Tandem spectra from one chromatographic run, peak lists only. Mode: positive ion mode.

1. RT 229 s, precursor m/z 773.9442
516.2992 4
499.2916 4
498.2880 15
482.2801 11
481.2815 33
480.2781 100
464.2684 6
463.2713 20
462.2679 67
450.2685 3
373.2733 4
356.2678 4
355.2638 14
338.2561 7
337.2533 23
319.2423 5
208.0644 3
161.1322 3
159.1166 2
126.0220 23

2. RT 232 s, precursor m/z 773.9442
499.2923 2
498.2884 8
483.2803 2
482.2789 10
481.2813 31
480.2780 100
464.2687 5
463.2712 14
462.2673 49
450.2677 3
356.2670 4
355.2635 14
338.2567 6
337.2530 20
319.2420 4
208.0641 3
161.1330 2
159.1169 2
126.0221 24

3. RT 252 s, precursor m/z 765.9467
516.2985 3
499.2918 4
498.2873 11
482.2812 3
481.2800 9
480.2786 26
465.2853 4
464.2750 13
463.2715 30
462.2672 100
352.1583 2
338.2569 7
337.2529 24
319.2426 7
227.1435 3
208.0646 2
126.0221 4

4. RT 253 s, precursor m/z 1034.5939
1032.5940 6
1031.5906 8
517.3024 4
516.2991 12
500.2899 3
499.2919 10
498.2886 33
482.2794 5
481.2816 16
480.2781 51
464.2691 8
463.2712 30
462.2677 100
338.2566 3
337.2535 12

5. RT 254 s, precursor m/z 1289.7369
1034.5957 6
1033.5942 17
1032.5935 35
1031.5897 62
1014.5815 3
1013.5787 5
518.2999 4
517.3029 12
516.2984 41
500.2900 7
499.2921 20
498.2885 76
482.2799 7
481.2816 24
480.2781 81
464.2696 8
463.2709 28
462.2677 100
338.2559 2
337.2532 8

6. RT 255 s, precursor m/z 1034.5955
1032.5940 6
1031.5913 8
517.3016 4
516.2990 12
500.2897 3
499.2916 10
498.2887 32
482.2795 5
481.2815 16
480.2782 53
464.2689 8
463.2711 30
462.2679 100
338.2565 3
337.2531 12

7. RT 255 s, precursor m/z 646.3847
639.3433 7
568.2692 11
554.2455 6
498.2385 7
497.2374 16
480.2821 6
479.2269 6
463.2689 7
462.2686 23
451.2325 8
400.1817 6
382.2107 17
337.2524 11
301.1157 9
286.1779 14
268.1633 9
240.1724 8
230.0774 6
228.1794 7
227.1756 46
227.1444 7
216.1427 21
215.1398 100
199.1788 24
169.1348 6
169.0982 7
155.0807 9
86.0963 15

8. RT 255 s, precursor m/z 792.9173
555.2476 5
554.2488 16
538.2786 3
536.2382 6
519.2240 4
518.2267 11
502.2172 4
501.2191 11
500.2153 32
499.2907 2
498.2857 6
482.2795 4
481.2837 8
480.2782 23
464.2703 11
463.2684 30
462.2678 100
338.2553 8
337.2527 28
319.2405 7
275.1436 10
227.1456 4
208.0638 4
159.1172 2
126.0207 3

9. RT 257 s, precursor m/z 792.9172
555.2505 5
554.2480 12
538.2846 2
536.2310 4
519.2257 2
518.2242 11
502.2162 3
501.2175 8
500.2154 29
499.2963 2
498.2870 5
482.2775 3
481.2835 6
480.2782 23
465.2737 2
464.2704 10
463.2707 27
462.2674 100
338.2563 9
337.2538 25
319.2431 4
275.1400 11
227.1422 4
213.1632 3
208.0615 2
126.0228 4

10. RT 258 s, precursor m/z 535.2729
520.2732 7
519.2253 7
518.2250 18
503.2671 4
502.2578 16
501.2210 6
500.2148 25
484.2493 22
481.2846 5
480.2772 12
464.2693 10
463.2727 31
462.2679 100
413.2658 17
395.2563 13
359.2336 5
338.2557 11
337.2527 41
319.2420 15
241.1923 4
227.1805 6
227.1425 10
213.1644 6
209.1334 5
208.0640 9
199.1482 6
148.0041 43
126.0215 14

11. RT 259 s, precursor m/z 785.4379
540.2838 7
539.2844 20
538.2806 59
521.2706 5
520.2694 28
503.2628 4
502.2585 12
500.2172 3
499.2962 3
498.2884 10
484.2481 9
482.2769 3
481.2811 8
480.2777 30
465.2653 3
464.2693 9
463.2710 32
462.2674 100
413.2641 8
395.2546 5
338.2560 6
337.2528 26
319.2419 6
227.1444 5
213.1653 3
208.0650 3
148.0056 4
126.0239 4

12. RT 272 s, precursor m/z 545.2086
527.1969 6
447.2393 5
429.2315 3
411.2213 4
373.2756 2
372.1914 4
369.1664 3
356.2672 2
355.2634 7
307.1902 3
290.1850 6
289.1803 41
271.1696 8
261.1864 6
217.0853 2
216.1405 5
205.1226 3
203.1095 3
192.1103 4
191.1078 22
177.0915 4
175.0748 9
152.0780 7
151.0755 100
141.0173 4

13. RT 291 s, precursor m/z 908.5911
501.3082 6
500.3052 17
483.2977 6
482.2943 20
466.2855 8
465.2871 29
464.2839 100
339.2691 3

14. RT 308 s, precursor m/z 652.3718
650.3842 3
569.2443 5
474.3274 9
473.3272 17
443.3299 5
441.3403 4
425.3387 8
425.3036 4
409.3392 3
376.2227 3
360.1548 3
264.1404 3
263.1400 32
191.1069 3
189.1269 6
187.1411 3
175.1236 3
166.0955 16
165.0912 100
159.0917 4
149.0979 13
136.0784 4
129.1001 3
109.1011 3
86.0946 4
70.0657 3

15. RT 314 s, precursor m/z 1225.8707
819.5891 4
818.5857 15
817.5822 30
800.5750 5
799.5717 9
781.5609 3
392.2880 2
391.2845 8
375.2803 4
374.2776 26
373.2744 100
356.2669 14
355.2637 57

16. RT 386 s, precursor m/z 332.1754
319.2320 8
267.1671 4
259.0553 4
253.1638 7
244.1554 8
241.0418 4
178.1297 4
177.0861 4
162.9903 4
152.0807 7
151.0753 100
128.9832 4
126.9674 5
123.0790 10
110.9784 4
109.1037 5

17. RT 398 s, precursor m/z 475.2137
475.2141 18
457.2103 3
339.2910 100
339.2213 5
308.2959 28
265.2534 5
247.2404 3
246.9889 2
228.9786 4
216.0676 2
210.9699 3
192.9574 2
163.1505 3
139.1150 2
136.9292 2
135.1191 3
123.1157 3
121.1002 3
111.1203 2
111.0831 2
109.0995 3
98.9847 5
95.0864 5

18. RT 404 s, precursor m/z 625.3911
625.3937 13
623.0329 24
622.0294 100
558.0193 4
540.0056 11
477.9897 5
475.9950 2
455.9889 2
413.9772 2
393.9721 3

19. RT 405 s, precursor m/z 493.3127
493.3141 100
448.2557 6
447.2468 14
339.2838 3
337.2075 4
327.2895 7
256.2621 6
155.0109 6

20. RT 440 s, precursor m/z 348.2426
330.2010 6
329.2007 44
312.1932 7
311.1906 100
293.1834 23
230.1351 5
223.0484 28
167.0240 16
149.0131 39
131.0017 37
121.1009 6
121.0347 13
112.0289 37
99.0205 9
95.0882 6
93.0701 5

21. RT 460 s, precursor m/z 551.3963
549.3796 4
510.2771 5
509.2819 6
393.2353 12
375.2603 20
374.7606 45
374.2595 100
356.2272 4
355.2186 9
339.2280 4
338.2051 19
337.2711 12
337.2057 88
320.2021 5
319.1951 30
264.2421 4
263.2340 15
243.1440 14
206.1267 26
197.1207 27
167.0261 7
149.0131 29
133.1024 6
131.0035 16
112.0260 4
109.1030 5
95.0848 7
81.0711 4

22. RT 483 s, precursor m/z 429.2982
429.2980 12
312.3019 6
311.2947 34
167.0930 5
166.0864 33
149.0633 7
121.0840 8
120.0812 100

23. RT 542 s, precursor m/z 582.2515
523.2331 3
300.1436 13
299.1400 100
298.1293 2
297.1242 11
287.1347 3
286.1317 20
271.1111 2
227.1179 4

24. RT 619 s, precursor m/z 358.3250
344.3012 5
343.3018 10
273.2215 13
220.1771 15
219.1737 100
205.1576 9
203.1426 12
163.1142 6
161.0995 9
115.9665 8

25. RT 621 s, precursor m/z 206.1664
192.1476 12
191.1438 100
175.1095 13
163.1127 6
147.0855 5

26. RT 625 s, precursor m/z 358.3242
358.3243 4
343.3017 15
315.2715 3
301.2565 5
274.2202 3
273.2206 8
220.1795 13
219.1742 100
217.1615 5
205.1552 4
203.1427 20
163.1101 6
161.0978 9
135.1200 3
133.9751 3

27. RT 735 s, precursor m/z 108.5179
106.0158 25
102.9565 36
101.9492 73
98.9600 21
97.0103 73
88.0041 43
84.9459 15
59.9317 13
57.9356 100

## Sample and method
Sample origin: Mus musculus
Acquired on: impact
Run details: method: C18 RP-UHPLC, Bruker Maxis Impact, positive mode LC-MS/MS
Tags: GNPS, Metabolomics, mus musculus
